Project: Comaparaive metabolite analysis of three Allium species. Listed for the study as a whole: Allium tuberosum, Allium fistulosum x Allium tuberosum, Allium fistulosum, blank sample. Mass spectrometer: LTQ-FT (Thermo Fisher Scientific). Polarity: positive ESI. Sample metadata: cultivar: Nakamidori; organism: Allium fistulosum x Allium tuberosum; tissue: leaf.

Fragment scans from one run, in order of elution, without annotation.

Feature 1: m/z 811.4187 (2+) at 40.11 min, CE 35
736.5547 1000; 680.5440 302; 679.7944 260
737.5189 164; 1164.4561 164; 722.6584 141
788.1771 127; 1165.4810 113; 793.1000 82
1065.4448 77; 801.7821 74; 665.8328 70
666.5755 60; 1221.5621 57; 794.0640 55
727.7033 55; 1222.6467 43; 788.9919 40
1066.5068 38; 994.4445 35; 308.1581 32
995.5972 30; 723.6373 30; 728.6039 23
456.2376 23; 538.2661 20; 1166.7030 20
681.5871 19; 671.4039 17; 1358.7871 16
555.2161 15; 626.3717 14; 1223.6443 14
795.1841 14; 1067.5359 14; 439.3038 12

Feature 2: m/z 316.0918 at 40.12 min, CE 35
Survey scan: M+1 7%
261.0873 1000; 273.1022 381; 298.2037 370
283.2935 263; 295.0583 234; 307.3155 211
260.2956 156; 225.1703 145; 219.1743 130
212.1870 99; 191.1607 91; 288.1176 90
302.0635 90; 274.1571 87; 274.9026 75
250.2106 72; 292.2242 68; 272.1724 53
309.0573 53; 219.9966 50; 279.1181 44
284.0986 42; 201.2068 42; 124.1034 42
270.2341 40; 241.1614 36; 207.7968 35
168.1492 33; 192.0403 33; 231.8569 33
230.1944 32; 288.9378 28; 259.0026 26
162.0499 21; 262.1435 20; 104.9557 16

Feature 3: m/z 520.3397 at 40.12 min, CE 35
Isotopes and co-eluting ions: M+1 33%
502.3332 1000; 184.0516 290; 503.8592 78
282.0771 47; 281.0844 34; 505.0959 18

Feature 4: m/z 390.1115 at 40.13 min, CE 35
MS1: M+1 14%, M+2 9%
308.0566 1000; 349.1920 756; 372.3813 642
375.9516 413; 375.1636 373; 363.3361 294
361.9554 290; 368.4279 259; 321.8835 188
163.8682 185; 344.2390 181; 345.2284 158
282.3386 158; 385.8405 153; 347.4199 137
326.1858 116; 319.3236 111; 137.1709 107
380.6895 103; 367.1219 97; 313.9246 94
353.1172 92; 280.2010 90; 264.7924 90
348.1170 86; 333.0399 86; 327.0388 81
259.2037 78; 335.2425 75; 341.1091 71
329.3356 69; 181.0750 66; 330.9305 63
360.4449 63; 387.1737 61; 178.2097 59

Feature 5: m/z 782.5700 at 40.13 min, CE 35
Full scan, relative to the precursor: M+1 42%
736.1834 1000; 560.6676 928; 764.3115 881
520.4293 743; 559.4958 590; 502.3525 564
633.0396 511; 545.9930 446; 767.0798 438
707.9708 432; 633.9692 379; 718.9765 360
485.3658 340; 641.3870 293; 543.7029 274
722.8145 274; 701.0245 271; 515.0745 258
753.8373 254; 738.2857 219; 721.5210 214
767.9313 210; 501.4101 205; 754.6843 204
699.1120 196; 620.0944 169; 746.3732 167
398.9948 163; 407.2662 148; 561.4688 147
468.4005 146; 510.6160 145; 750.4625 139
381.4006 132; 541.7693 130; 567.4499 127

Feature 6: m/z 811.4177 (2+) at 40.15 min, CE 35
736.5792 1000; 680.0838 551; 737.5088 230
1164.5383 200; 788.0683 177; 666.0640 136
1165.5920 114; 722.6449 108; 681.0341 98
1065.4703 82; 801.7055 79; 1221.5857 78
793.1522 60; 794.1336 58; 994.5363 55
789.0274 50; 1222.6624 43; 727.6716 39
1066.5293 37; 308.1897 35; 456.2250 29
626.3213 23; 995.5389 22; 667.0809 21
1166.7095 21; 671.1497 21; 723.4750 20
1223.6984 19; 538.2554 18; 1358.6107 16
780.4565 16; 1136.5460 14; 439.2339 14
714.1965 13; 728.4128 13; 555.3466 13

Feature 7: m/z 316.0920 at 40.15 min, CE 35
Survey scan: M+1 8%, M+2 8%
261.0139 1000; 273.0725 404; 274.1529 375
274.9242 277; 288.2952 254; 242.2632 227
280.1843 200; 187.1465 190; 278.9500 175
215.1024 156; 300.7691 122; 297.2791 117
177.1298 116; 234.1027 104; 287.1207 103
137.0363 100; 270.1266 92; 138.1116 90
304.7039 88; 237.1612 80; 231.8229 77
297.8815 77; 280.9003 76; 259.0322 71
206.9141 69; 251.0703 64; 206.1469 58
271.1887 58; 240.9472 56; 121.1456 50
294.2797 50; 254.1324 50; 265.0234 49
229.1159 45; 250.1586 43; 268.1570 43

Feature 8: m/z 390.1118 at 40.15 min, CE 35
308.0688 1000; 372.1556 892; 349.2416 869
374.8880 717; 368.1926 611; 164.0649 514
371.0616 483; 177.9478 377; 165.0636 304
322.0214 295; 319.2876 283; 344.0252 281
361.2218 266; 137.1830 261; 316.3152 257
330.2155 245; 251.0385 213; 368.9710 207
289.2334 196; 307.2522 168; 333.1740 162
341.8007 156; 384.9905 155; 367.0860 154
362.7579 139; 346.7730 138; 364.9503 127
253.0978 125; 320.2668 123; 373.9071 120
254.0768 117; 351.3249 113; 271.2054 99
321.3784 98; 373.1225 98; 332.0438 95

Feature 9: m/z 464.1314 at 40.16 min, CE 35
446.4206 1000; 445.3217 779; 194.9750 595
449.3211 315; 323.3759 305; 441.0536 261
209.1766 252; 455.3300 240; 333.3946 231
427.8466 221; 192.9445 205; 347.0351 192
208.1583 190; 405.6580 156; 337.8163 155
408.8198 150; 324.7138 150; 401.9938 146
269.3027 145; 425.4288 144; 194.1598 133
332.3758 124; 379.1501 121; 417.9747 116
450.6906 115; 169.0328 96; 213.1135 94
307.1302 94; 460.0381 88; 407.7775 88
421.0610 83; 306.2662 81; 423.0741 81
432.1369 81; 421.8730 79; 325.8831 76

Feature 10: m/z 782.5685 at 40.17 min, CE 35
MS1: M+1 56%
736.0461 1000; 753.8377 998; 559.9608 932
502.4051 873; 767.2547 555; 764.1820 396
485.2468 390; 599.8525 383; 738.6956 380
510.1757 365; 589.0405 357; 641.5226 356
710.0584 343; 561.1292 337; 544.7469 326
755.7663 325; 754.8281 313; 724.2150 305
708.8211 289; 468.0914 285; 675.8237 271
558.9627 268; 702.2868 267; 768.0860 228
620.1345 220; 759.3304 203; 763.4675 201
722.3454 199; 338.8726 198; 644.8076 198
520.2784 196; 515.0765 193; 556.3090 165
633.2991 161; 626.8262 158; 737.7819 146

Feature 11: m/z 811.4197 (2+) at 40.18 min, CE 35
736.5983 1000; 680.5449 276; 679.8228 229
737.4938 207; 788.1253 163; 1164.5979 144
666.1199 103; 1165.5869 98; 801.7258 96
793.1559 89; 722.4545 82; 723.0933 80
1065.4307 66; 1221.5852 64; 994.4069 54
1222.5625 51; 727.5854 47; 1166.5375 36
1066.4973 34; 789.0804 31; 794.1295 31
439.1655 26; 308.2275 26; 995.4976 26
728.5878 25; 667.0041 23; 538.3353 21
1223.7705 19; 681.4762 18; 456.1146 16
626.4090 16; 1067.4562 15; 1163.9722 14
691.0498 14; 1358.6438 13; 609.2944 13

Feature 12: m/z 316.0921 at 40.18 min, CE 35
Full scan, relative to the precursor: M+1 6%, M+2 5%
261.0972 1000; 273.1490 745; 298.2898 712
288.0246 374; 301.2153 305; 306.2776 302
243.2596 206; 203.0380 205; 248.9356 170
274.8631 134; 238.1054 128; 273.9989 124
300.3358 115; 212.0479 109; 309.2199 107
259.2975 103; 295.1983 101; 216.8839 99
278.9790 94; 222.0357 93; 299.2010 86
233.1224 83; 255.1015 77; 124.1665 76
163.9612 73; 134.1732 67; 313.8665 65
143.0332 63; 160.8822 57; 114.1192 57
162.8882 55; 171.1612 53; 189.0562 49
253.1121 49; 296.1340 41; 221.2807 40

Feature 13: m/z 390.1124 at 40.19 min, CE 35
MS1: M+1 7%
308.0483 1000; 371.3409 340; 372.2008 339
349.2450 264; 375.0420 202; 165.1495 193
319.1803 169; 333.8470 134; 381.0437 120
375.9748 103; 290.3255 90; 353.2208 89
376.8534 88; 322.2624 87; 332.9625 83
164.0807 72; 364.6945 71; 339.8504 67
284.0541 64; 316.3522 60; 276.7097 58
279.1169 58; 360.9765 58; 329.9095 56
208.7801 50; 166.2026 47; 372.9997 45
346.1728 42; 369.1313 41; 362.9755 39
137.1562 37; 297.3105 36; 109.9702 33
179.8616 33; 342.2970 33; 356.9597 31

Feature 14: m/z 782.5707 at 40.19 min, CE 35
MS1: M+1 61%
502.3624 1000; 560.9837 746; 560.0134 559
520.3687 528; 634.3151 504; 766.9517 453
558.9047 414; 622.7219 410; 428.0284 400
736.0357 346; 722.7674 322; 543.2490 290
754.0210 269; 747.2374 262; 699.4494 256
754.7950 239; 635.0817 236; 633.1127 210
620.4705 198; 759.1687 173; 708.7792 171
541.6539 171; 711.5466 166; 764.1404 157
707.7983 143; 752.0063 143; 664.6888 141
308.1557 139; 484.0794 137; 752.7667 137
695.2631 134; 498.3568 130; 487.9835 125
346.8898 121; 655.8586 119; 439.1603 119

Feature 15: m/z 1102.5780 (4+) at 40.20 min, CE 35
666.2621 1000; 665.2554 843; 1084.5585 634
1044.5117 332; 648.3397 256; 485.2824 241
486.3840 236; 647.4087 177; 893.3324 161
892.3750 145; 608.2534 96; 487.3523 88
607.4047 82; 971.5045 74; 746.2903 68
339.2151 67; 989.5825 62; 514.0535 57
536.5348 47; 943.6082 47; 391.3242 45
876.4796 44; 835.3533 40; 1089.2161 40
834.6580 38; 1227.4752 37; 392.3942 36
515.2881 35; 340.2237 35; 535.3572 33
599.4226 32; 1392.3502 31; 458.0909 31
1069.7771 29; 860.4746 29; 505.2811 28

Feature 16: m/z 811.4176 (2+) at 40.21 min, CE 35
736.5773 1000; 680.0432 403; 737.4968 218
788.1052 181; 1164.5509 150; 666.0652 140
722.5887 115; 681.0673 106; 1165.5599 87
801.7204 75; 1065.4701 69; 1221.5664 63
1222.5876 50; 793.9996 47; 994.5036 45
1066.4832 43; 727.8187 38; 308.2184 33
666.9474 32; 789.0433 31; 1166.6162 31
723.5526 31; 793.3757 30; 671.6780 23
1223.7239 22; 555.3701 21; 439.2645 21
728.6024 17; 714.0082 16; 780.3512 16
456.2260 15; 995.6348 14; 792.7320 12
538.2385 11; 996.4623 10; 609.4173 10

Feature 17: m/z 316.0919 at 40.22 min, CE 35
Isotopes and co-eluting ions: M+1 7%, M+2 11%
298.2784 1000; 261.1864 966; 297.3649 477
274.8974 443; 272.8606 426; 296.7565 275
194.0407 195; 177.1567 183; 213.0035 181
241.9607 155; 289.9429 114; 217.9977 113
286.2156 108; 232.1440 93; 312.8497 82
175.0823 81; 250.2535 80; 257.0107 79
279.0413 74; 169.2020 71; 173.1144 60
255.2710 59; 176.0211 50; 276.2275 50
160.1728 50; 104.9449 46; 307.3837 43
254.0824 41; 219.1343 41; 182.2175 41
147.1749 35; 190.1432 35; 132.9664 33
243.1672 33; 221.9625 28; 306.3256 27

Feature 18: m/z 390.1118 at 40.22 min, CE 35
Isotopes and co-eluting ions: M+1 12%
308.0703 1000; 382.4067 288; 372.4416 268
324.3543 226; 349.0892 207; 361.3206 191
371.3861 182; 377.8686 165; 318.1658 155
346.6824 155; 284.9669 128; 343.2589 126
369.8964 121; 322.1302 118; 358.2046 99
319.2338 92; 354.1444 88; 165.1293 86
299.2502 84; 291.2149 82; 375.2500 81
277.3148 80; 353.2816 72; 125.0757 70
344.1960 70; 164.0301 69; 267.0468 68
247.1299 64; 362.9769 63; 361.9935 60
297.3337 59; 279.3059 55; 187.1579 55
269.0628 52; 243.2921 46; 365.2684 44

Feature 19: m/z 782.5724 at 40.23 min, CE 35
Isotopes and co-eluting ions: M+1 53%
735.9960 1000; 502.2994 829; 764.6658 717
553.7827 713; 641.4019 705; 773.2842 641
559.9442 625; 722.4034 590; 634.0244 564
767.0264 560; 700.7603 469; 561.1199 447
737.7422 418; 632.9716 401; 520.4391 396
694.1966 316; 718.3801 309; 472.8943 293
753.7146 288; 667.9400 283; 688.8411 281
550.2454 277; 713.9504 274; 514.0893 256
543.7618 250; 738.4120 241; 599.5108 236
755.1085 235; 739.4293 224; 652.4857 215
640.3250 202; 421.1414 189; 424.1265 182
564.3989 182; 350.1867 181; 719.2829 161

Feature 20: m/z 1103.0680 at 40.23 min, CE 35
666.3442 1000; 665.2725 630; 1084.6321 430
1044.5707 363; 648.4559 243; 486.2715 188
647.4255 158; 485.2773 147; 892.4893 142
608.4010 139; 505.3153 75; 893.3615 72
1074.6624 70; 607.3584 61; 860.3561 55
487.3722 55; 599.2362 53; 989.5430 49
779.3648 40; 971.5376 38; 632.3566 38
875.0653 36; 746.3492 36; 619.2983 35
339.1948 30; 876.4520 29; 438.3933 29
745.5538 27; 970.9219 25; 515.5247 25
504.3961 23; 391.1647 22; 633.2899 22
340.2282 18; 835.4497 18; 514.1683 18

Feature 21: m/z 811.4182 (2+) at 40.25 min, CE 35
736.5824 1000; 680.0612 501; 737.4688 206
1164.5403 169; 722.6447 149; 787.9279 133
666.0502 117; 788.5549 113; 1165.5576 109
681.0717 96; 801.7336 84; 1065.4255 80
793.5753 68; 1221.5510 65; 1222.6339 53
727.5554 53; 1066.4507 45; 994.4751 40
667.0346 38; 1166.5322 35; 308.1740 30
792.7501 26; 723.5174 25; 1223.6305 22
538.2819 19; 780.5395 19; 728.4068 19
671.9400 18; 439.3124 17; 794.3863 17
802.4874 16; 995.5254 16; 1359.5414 15
456.3478 14; 795.2584 13; 626.3209 13

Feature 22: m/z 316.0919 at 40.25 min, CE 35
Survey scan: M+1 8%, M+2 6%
260.9828 1000; 272.9343 542; 297.8376 442
255.3134 263; 201.1320 203; 298.7434 193
300.0028 146; 309.0743 144; 275.0591 142
279.1788 131; 287.7954 127; 259.2977 115
177.1700 113; 284.2698 107; 227.1927 103
303.9694 94; 245.9933 85; 231.2054 76
148.0279 75; 307.2812 74; 286.2447 69
218.1590 67; 245.2500 60; 216.1554 58
138.9099 56; 93.0495 52; 202.8848 48
239.1361 46; 143.0007 45; 229.2811 38
283.1169 38; 302.1060 33; 128.0922 30
290.7987 24; 233.1687 22; 247.1455 22

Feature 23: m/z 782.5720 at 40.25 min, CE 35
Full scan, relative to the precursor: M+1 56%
502.2662 1000; 753.9171 943; 560.0045 864
633.8113 821; 513.8400 760; 736.2214 680
737.8644 630; 520.1314 505; 560.8838 484
651.4368 379; 620.4531 326; 767.8019 310
661.5178 283; 694.8862 261; 683.5416 258
558.9377 251; 694.2120 243; 415.3321 240
479.5550 237; 628.9822 236; 608.4614 231
712.3336 225; 501.3923 219; 635.0931 208
641.3961 201; 692.1793 198; 453.2935 190
556.0196 189; 755.1521 186; 764.3968 182
633.0376 181; 470.1915 169; 386.2345 168
494.2075 167; 723.0978 157; 576.0446 144

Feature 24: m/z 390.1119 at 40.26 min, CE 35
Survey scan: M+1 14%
308.0695 1000; 380.6839 391; 372.4081 344
330.1804 270; 371.1751 256; 354.8068 246
374.9673 235; 165.0359 220; 358.6719 205
319.3197 202; 250.9946 179; 335.8613 158
344.2782 147; 342.6656 146; 322.0981 139
376.8456 135; 347.2805 134; 349.0857 133
373.3631 131; 268.2047 128; 354.0756 109
166.1469 108; 180.0698 108; 178.1621 105
360.3394 101; 365.1013 100; 329.2028 85
345.9576 80; 250.0834 70; 288.0674 70
263.2725 68; 375.9388 67; 362.2414 66
327.2679 65; 147.0611 59; 367.1641 59

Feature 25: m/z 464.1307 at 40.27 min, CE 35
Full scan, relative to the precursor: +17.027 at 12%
446.2643 1000; 445.4259 509; 208.9860 438
195.2137 362; 194.1460 329; 427.2314 282
333.2095 245; 279.0291 171; 275.0812 168
369.0561 168; 192.9319 149; 409.1271 141
210.2572 138; 425.4602 133; 418.1064 127
420.6718 125; 281.2096 111; 332.0142 108
378.0785 96; 435.1013 95; 372.3626 92
365.3538 90; 398.9583 90; 359.3853 86
324.2670 86; 440.7527 84; 286.0156 80
407.4555 80; 431.9640 77; 456.6519 75
385.4015 72; 213.0429 70; 422.8794 70
449.0942 69; 379.1801 68; 386.3139 67

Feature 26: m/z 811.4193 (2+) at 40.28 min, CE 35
736.6163 1000; 679.8561 303; 680.5421 226
1164.6006 169; 788.0970 156; 737.5356 146
666.0997 137; 722.6314 117; 1165.5979 90
1065.5123 73; 1221.5583 68; 794.0615 59
793.2392 54; 801.7224 53; 727.7006 44
789.1873 40; 1066.5542 37; 1222.5264 31
994.4744 29; 1166.5601 29; 681.4439 28
723.6660 27; 728.6270 25; 456.2046 24
995.4899 24; 308.1744 21; 538.3505 18
667.0671 17; 439.1766 17; 609.2960 15
1358.6241 15; 1067.5826 15; 657.7389 14
1223.5583 14; 626.2124 12; 421.2509 12

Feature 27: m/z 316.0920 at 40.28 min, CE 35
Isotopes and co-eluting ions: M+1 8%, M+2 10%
260.9745 1000; 298.2923 866; 274.7120 352
288.2152 345; 280.3085 241; 259.9943 199
232.2261 165; 306.6928 164; 202.2556 151
288.8967 150; 206.0745 135; 177.1527 133
133.0993 127; 284.1169 110; 251.9854 98
282.9951 89; 271.0167 88; 222.0023 84
257.2913 79; 270.1361 75; 171.8876 75
301.2158 73; 278.9468 72; 286.1252 67
227.2268 63; 194.8828 61; 181.0162 59
231.2837 58; 135.9595 54; 264.0645 52
308.1846 52; 229.0500 52; 148.1713 48
159.2080 48; 205.1606 43; 313.1902 43

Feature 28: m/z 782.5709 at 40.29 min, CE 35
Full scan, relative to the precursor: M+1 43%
560.0499 1000; 558.8727 711; 502.3855 689
767.0842 615; 735.9930 604; 633.9633 555
520.2761 483; 561.0165 433; 753.8907 360
641.9177 357; 687.9841 335; 632.8115 333
722.8583 325; 764.2266 319; 513.9884 313
736.6172 283; 669.4137 199; 543.2471 195
661.4669 192; 769.9131 184; 517.3631 184
738.0184 182; 310.2344 181; 500.7241 148
446.2146 139; 652.5864 139; 763.5667 134
723.7555 133; 599.5981 132; 766.0836 126
506.3061 115; 764.8937 103; 773.9035 101
572.2446 101; 767.9509 98; 350.6991 96

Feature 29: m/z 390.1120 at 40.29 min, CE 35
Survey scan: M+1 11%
307.9517 1000; 372.3868 555; 371.3913 450
346.1392 333; 319.2404 278; 348.9912 249
164.0474 222; 376.0777 187; 361.3344 181
165.1288 170; 380.7023 161; 258.3005 147
320.7978 141; 322.0407 132; 342.6609 126
331.2533 112; 353.3242 110; 333.9869 99
366.9252 87; 374.4167 84; 249.1897 81
132.0339 81; 316.3903 79; 346.9521 73
276.9280 72; 381.3236 66; 297.6735 64
383.0158 63; 375.0670 63; 308.7105 61
305.2587 61; 268.2590 60; 327.1190 59
341.3606 58; 195.2201 58; 184.1247 51

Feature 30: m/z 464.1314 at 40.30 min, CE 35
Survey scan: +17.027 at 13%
454.7658 1000; 446.2888 979; 193.0217 904
440.9350 740; 209.0825 503; 193.9687 454
380.2659 432; 422.6989 427; 299.0588 413
281.1655 412; 195.0755 357; 427.4448 355
324.7535 329; 432.4248 306; 383.1749 306
434.2977 283; 442.8568 281; 208.1022 259
346.1548 238; 418.0910 233; 389.2110 228
302.1917 225; 460.0912 218; 436.2876 217
372.0954 212; 210.1150 200; 304.3790 191
402.8933 166; 421.0957 164; 355.9818 164
227.2221 162; 149.1840 152; 437.2150 147
306.1262 145; 289.2793 137; 433.1623 137

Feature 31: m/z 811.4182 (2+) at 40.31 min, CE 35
736.5964 1000; 680.1374 454; 737.5294 185
1164.5659 168; 722.6584 128; 666.0245 113
1165.6141 97; 788.6456 95; 787.8373 93
681.0755 81; 1065.4705 73; 793.1386 69
1221.5669 63; 801.7426 59; 794.0048 52
727.7298 52; 666.9367 43; 994.4411 41
1066.5354 39; 1222.6835 39; 1166.5613 37
995.5027 27; 308.2730 27; 439.0934 23
1223.6644 20; 789.5714 20; 538.3019 20
723.4564 20; 780.3956 16; 421.2857 16
626.4303 15; 555.4472 15; 728.6740 15
456.2433 14; 609.4780 13; 1067.6331 13

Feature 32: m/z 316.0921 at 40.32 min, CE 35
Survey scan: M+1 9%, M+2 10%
260.9507 1000; 273.0173 684; 298.3451 407
278.9973 317; 292.9624 282; 274.3361 218
294.2809 149; 265.2547 131; 290.9205 126
177.0600 122; 259.0331 93; 310.2012 86
262.9869 84; 162.1814 83; 286.2069 81
247.2356 80; 314.3660 75; 271.3275 71
231.1227 68; 179.9305 63; 251.8618 63
203.0904 58; 224.2270 58; 190.1600 44
145.1828 38; 300.0090 35; 218.2310 33
241.0334 30; 111.0670 29; 114.0680 27
302.2903 25; 205.0980 20; 260.0810 18
227.1487 13

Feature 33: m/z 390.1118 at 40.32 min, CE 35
307.8985 1000; 371.2367 676; 372.0101 658
164.0728 648; 375.7995 475; 374.8848 453
334.3300 419; 283.2050 369; 165.1587 364
251.0974 302; 381.7237 253; 319.2126 229
380.7065 196; 331.2187 191; 362.1067 182
303.3711 176; 343.2873 171; 349.1892 168
309.8461 164; 132.1013 156; 178.2024 137
353.4296 126; 235.9380 124; 354.3239 116
180.1468 113; 334.9933 109; 315.7145 105
279.1670 96; 152.0096 88; 290.2743 85
313.0741 83; 219.2517 79; 340.0992 79
326.0999 75; 182.1061 75; 275.1082 75

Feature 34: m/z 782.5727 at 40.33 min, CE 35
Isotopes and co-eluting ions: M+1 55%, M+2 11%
502.3474 1000; 763.9792 900; 736.0537 788
766.9638 549; 553.8204 435; 513.8414 420
634.0436 345; 549.9642 333; 632.9604 279
652.0756 279; 708.2147 258; 501.1609 218
520.4886 207; 560.8427 175; 669.3187 163
692.3110 162; 423.4527 152; 404.1575 150
760.6804 148; 690.5928 131; 667.9743 131
755.8146 129; 518.3105 127; 746.9420 122
635.3089 120; 722.9894 118; 764.9659 117
620.0462 109; 341.6570 106; 570.6402 96
767.8821 92; 737.9416 86; 753.8156 83
407.2943 83; 757.3954 80; 416.1796 79

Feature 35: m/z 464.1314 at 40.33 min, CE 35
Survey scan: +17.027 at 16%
445.5375 1000; 195.0565 999; 209.0877 909
446.4135 744; 382.3186 460; 208.0045 424
448.2080 412; 449.1304 303; 267.0891 298
333.0889 297; 294.7820 283; 211.0336 281
367.0561 272; 435.8364 257; 193.0327 253
301.9289 249; 455.7168 245; 441.3883 222
408.0189 217; 372.3253 210; 279.3407 197
344.1758 193; 209.9418 193; 440.5286 183
423.0150 183; 207.1548 177; 405.6851 176
421.3914 169; 419.3263 169; 418.0942 158
456.9779 145; 267.8919 142; 196.1034 138
288.1721 136; 273.9366 132; 384.3962 132

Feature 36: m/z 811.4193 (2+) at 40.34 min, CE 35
736.6237 1000; 679.8738 277; 680.5294 239
1164.5787 161; 737.5413 140; 722.6794 125
666.1025 124; 788.6145 110; 1165.6108 106
787.8311 99; 793.4520 86; 1221.5671 69
1065.4551 68; 727.8370 56; 801.7289 55
1066.5450 43; 994.5649 40; 1222.5682 39
1166.5989 32; 792.6796 28; 723.5851 28
308.1877 27; 728.6207 26; 456.2350 25
666.9265 21; 538.2972 19; 794.3824 17
681.8492 15; 1358.8317 15; 555.2711 15
995.5073 15; 439.1716 13; 779.2850 13
1067.6895 12; 1223.6218 11; 671.1928 11

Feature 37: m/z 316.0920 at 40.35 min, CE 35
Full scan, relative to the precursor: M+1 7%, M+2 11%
298.2528 1000; 260.9036 766; 297.3107 611
280.2634 437; 300.7087 370; 294.8964 265
272.6968 209; 258.9331 207; 270.0922 192
275.0461 192; 288.3552 153; 248.2644 138
292.7229 129; 212.2282 110; 133.0723 103
195.0298 91; 307.7292 87; 208.9154 84
236.8900 77; 279.1542 67; 290.7480 65
250.0670 59; 286.0565 59; 167.1349 55
134.0895 51; 185.2271 43; 308.7707 43
172.9324 41; 265.2954 39; 131.1302 39
177.1248 37; 226.8258 35; 201.0779 35
254.2449 33; 202.0699 31; 241.1925 27

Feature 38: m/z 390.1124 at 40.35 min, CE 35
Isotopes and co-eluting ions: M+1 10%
284.3250 1000; 307.9467 829; 372.3804 619
371.3109 296; 376.0437 234; 349.0691 234
361.2867 201; 321.8875 183; 133.1335 182
374.9560 171; 335.0903 167; 344.1254 154
132.1273 151; 348.0911 135; 268.1116 130
317.2932 111; 298.1632 102; 334.1201 100
341.2654 97; 259.7839 90; 281.9915 86
148.9651 85; 285.2534 85; 302.1677 83
324.1626 82; 252.7801 79; 359.9931 79
251.2870 68; 253.9896 67; 362.2491 65
346.2479 64; 283.3274 63; 290.2097 62
318.3793 60; 319.2064 58; 315.9868 55

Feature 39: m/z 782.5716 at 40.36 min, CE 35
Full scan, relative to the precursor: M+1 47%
502.2856 1000; 559.9799 971; 736.2109 860
520.4214 678; 764.3715 631; 558.9761 612
738.0372 480; 497.2868 394; 724.4072 343
517.1694 336; 560.9378 326; 633.8685 315
765.5560 311; 715.9668 301; 492.3539 262
767.2827 234; 442.2493 223; 352.0754 204
718.8521 181; 644.2513 173; 655.2927 167
440.3702 161; 766.1629 158; 697.2994 156
753.8248 151; 720.6454 145; 769.2462 144
756.8962 137; 692.0190 136; 485.5596 129
768.0485 127; 704.6287 122; 484.1562 120
738.8419 118; 467.7891 114; 337.3832 103

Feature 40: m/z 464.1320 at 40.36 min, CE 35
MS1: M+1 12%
445.2977 1000; 195.1425 965; 446.3430 899
208.9742 793; 379.0935 644; 405.1143 481
455.0736 402; 193.1499 323; 418.2863 309
194.1205 269; 323.9863 266; 416.6737 257
268.0568 249; 383.1624 248; 449.0875 247
433.4441 241; 368.2339 227; 227.0157 209
349.3229 190; 406.8728 186; 440.7135 183
435.3693 165; 423.2184 156; 442.7637 153
365.0594 152; 441.8690 131; 408.1508 128
384.3590 117; 235.9936 117; 282.3192 114
211.9803 110; 427.2782 107; 432.4029 105
148.9614 104; 330.1414 102; 159.1038 98
